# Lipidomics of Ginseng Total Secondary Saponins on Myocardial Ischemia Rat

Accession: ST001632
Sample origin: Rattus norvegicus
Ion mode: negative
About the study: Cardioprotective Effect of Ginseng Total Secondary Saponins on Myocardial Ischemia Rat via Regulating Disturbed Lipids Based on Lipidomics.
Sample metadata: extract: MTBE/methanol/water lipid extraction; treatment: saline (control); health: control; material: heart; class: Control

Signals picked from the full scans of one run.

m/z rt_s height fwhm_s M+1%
564.344 697 2.8e4 5 30
639.411 698 3.9e4 6 34
849.469 699 6.6e4 12 52
817.502 699 1.6e4 5 -
889.500 700 3.4e4 16 49
740.492 705 2.7e5 5 35
713.473 705 2.3e5 6 38
853.576 705 1.8e5 4 39
826.557 705 1.7e5 5 45
573.358 705 5.9e4 5 -
966.661 705 2.4e4 6 56
939.641 706 4.5e4 13 48
867.518 706 2.5e4 5 69
941.702 706 1.9e4 10 -
940.705 706 1.6e4 9 -
724.506 706 1.3e4 14 -
915.705 706 1.3e4 6 -
788.524 707 3.6e4 5 56
922.559 707 1.8e4 5 59
529.371 707 1.4e4 5 -
738.507 708 1.0e5 5 42
769.502 708 6.0e4 6 47
784.492 708 3.5e4 4 37
817.502 708 2.5e4 5 46
863.450 708 1.5e4 8 -
1021.442 708 1.5e4 27 40
881.517 709 8.1e4 4 51
848.544 709 4.7e4 12 54
575.356 709 3.0e4 5 27
925.523 709 2.9e4 11 58
942.704 709 2.2e4 7 77
887.485 709 2.2e4 7 55
916.533 709 1.4e4 6 49
901.440 709 1.4e4 6 48
830.497 709 1.3e4 5 62
865.502 710 7.8e4 16 57
531.350 710 3.2e4 5 34
745.550 710 2.8e4 5 54
857.517 710 2.6e4 5 53
937.520 710 2.4e4 4 38
714.507 710 1.4e4 5 60
834.507 711 1.6e4 5 60
836.586 712 2.8e4 15 47
764.523 712 2.6e4 5 33
723.502 713 2.9e4 15 -
763.469 713 2.3e4 4 38
615.390 713 1.9e4 6 32
898.560 714 1.3e5 4 49
760.492 714 1.7e4 11 -
819.518 714 1.4e4 8 50
966.548 714 1.2e4 5 46
844.513 715 2.4e4 5 55
736.492 715 1.8e4 4 45
874.559 718 8.6e5 5 50
942.548 718 5.6e4 7 59
798.529 718 3.3e4 5 48
437.280 718 2.9e4 5 59
769.501 719 8.5e5 4 43
877.499 719 2.3e5 5 45
837.490 719 3.3e4 5 46
810.507 719 2.8e4 5 51
945.487 719 1.4e4 6 43
774.528 720 2.7e4 5 44
806.497 720 1.2e4 5 44
836.544 721 1.3e4 5 49
786.506 722 6.8e5 5 46
824.544 722 1.6e5 5 47
854.494 722 7.3e4 5 49
892.532 722 1.7e4 5 54
820.512 722 1.4e4 4 -
922.482 722 1.4e4 4 -
900.576 722 1.2e4 5 53
857.517 723 8.5e4 5 52
800.544 724 7.2e4 6 52
876.576 724 6.7e4 5 56
918.547 725 1.0e5 5 55
425.285 725 2.0e4 6 37
840.531 725 1.4e4 11 -
850.558 726 2.2e6 6 49
425.280 726 7.9e4 6 59
883.533 727 1.2e5 5 53
413.279 727 4.6e4 4 76
833.518 727 2.4e4 7 53
826.559 728 2.0e6 5 50
894.547 728 1.2e5 4 47
413.285 728 1.6e4 4 -
859.534 729 6.7e4 5 46
820.513 729 6.3e4 4 52
812.544 729 3.6e4 5 49
736.492 729 1.6e4 6 48
788.524 730 3.2e4 6 57
788.544 731 3.0e4 5 38
851.516 731 1.4e4 8 -
846.528 732 1.4e4 6 60
747.564 733 6.2e5 5 39
815.552 733 2.3e4 6 50
738.507 734 5.0e5 5 41
876.575 734 2.4e5 5 52
745.502 734 1.4e5 5 38
806.495 734 2.9e4 6 48
871.534 734 1.4e4 5 -
771.517 735 5.0e4 4 42
750.529 735 4.0e4 4 39
838.538 735 2.8e4 5 52
814.560 735 1.3e4 5 38
762.506 736 1.8e6 5 45
830.494 736 7.3e4 5 48
773.580 736 7.0e4 4 43
796.513 736 3.0e4 4 55
413.279 737 3.5e4 4 30
909.550 737 3.0e4 5 44
894.547 740 8.6e4 5 56
776.544 740 4.1e4 8 46
413.285 740 2.5e4 5 48
816.530 740 1.3e4 5 56
822.528 740 1.3e4 8 46
826.558 741 2.9e6 5 47
834.527 741 9.6e4 6 59
413.280 741 9.2e4 5 63
762.488 741 2.4e4 6 78
766.539 741 2.0e4 6 53
772.512 741 1.8e4 4 55
788.523 742 1.6e5 6 47
870.547 743 5.4e4 7 45
798.528 743 1.9e4 7 -
920.563 743 1.3e4 8 -
802.558 744 2.0e6 6 43
852.574 744 3.8e5 11 51
401.280 744 7.2e4 7 44
742.539 744 1.5e4 6 -
426.287 744 1.4e4 7 48
885.548 744 1.3e6 5 48
442.774 744 5.2e4 5 47
401.284 744 1.6e4 6 27
828.574 746 1.3e6 5 45
738.507 746 6.4e5 5 42
414.287 746 5.1e4 6 49
836.544 746 2.3e4 8 61
861.549 747 2.2e5 6 48
896.563 747 3.8e4 7 50
806.494 747 2.3e4 6 44
764.543 747 1.3e4 7 -
764.522 749 7.0e5 6 44
747.517 749 3.8e5 7 44
848.543 749 1.5e5 6 44
810.528 749 1.2e5 7 52
776.522 749 6.7e4 6 52
832.510 749 2.5e4 5 49
714.506 750 4.8e5 5 41
840.574 750 1.5e5 5 48
782.494 750 3.3e4 5 37
790.559 750 2.4e4 6 58
740.490 750 1.9e4 11 37
748.533 750 1.4e4 5 60
786.528 751 4.6e4 7 37
713.473 751 1.2e4 15 68
740.522 752 6.1e5 7 44
808.510 752 3.1e4 6 35
812.580 752 3.0e4 5 47
878.589 753 1.8e6 6 51
773.533 753 9.1e4 5 37
946.578 753 5.9e4 5 58
439.295 753 5.7e4 6 59
887.566 753 2.1e4 6 58
439.301 753 1.4e4 4 -
816.575 754 1.6e5 5 46
850.559 754 1.4e4 7 -
838.595 754 1.4e4 6 48
812.543 755 2.9e4 5 52
778.559 756 8.8e5 5 39
775.596 756 3.3e5 5 45
824.543 756 1.0e5 6 52
752.523 756 6.4e4 5 51
846.546 756 4.6e4 4 47
934.646 756 1.9e4 4 -
843.582 756 1.7e4 5 -
858.525 757 6.1e4 6 52
872.562 758 2.9e4 6 45
790.537 759 1.7e6 6 44
804.574 759 1.2e6 5 45
880.607 759 1.1e5 7 51
402.287 759 5.2e4 5 33
800.543 759 2.0e4 6 41
801.611 760 3.2e4 6 58
791.523 761 1.8e4 9 -
794.570 761 1.3e4 6 49
854.589 762 4.0e6 5 49
427.295 762 1.4e5 6 62
922.578 762 4.6e4 7 46
427.301 762 3.4e4 5 40
838.559 763 4.6e4 5 44
582.510 764 3.6e4 5 33
830.589 765 3.7e6 6 45
415.295 765 1.3e5 6 57
898.578 765 8.4e4 5 46
415.300 765 3.1e4 5 41
831.573 766 4.0e4 8 31
716.523 767 9.7e4 7 40
834.525 769 9.1e4 6 48
766.537 770 4.1e6 6 44
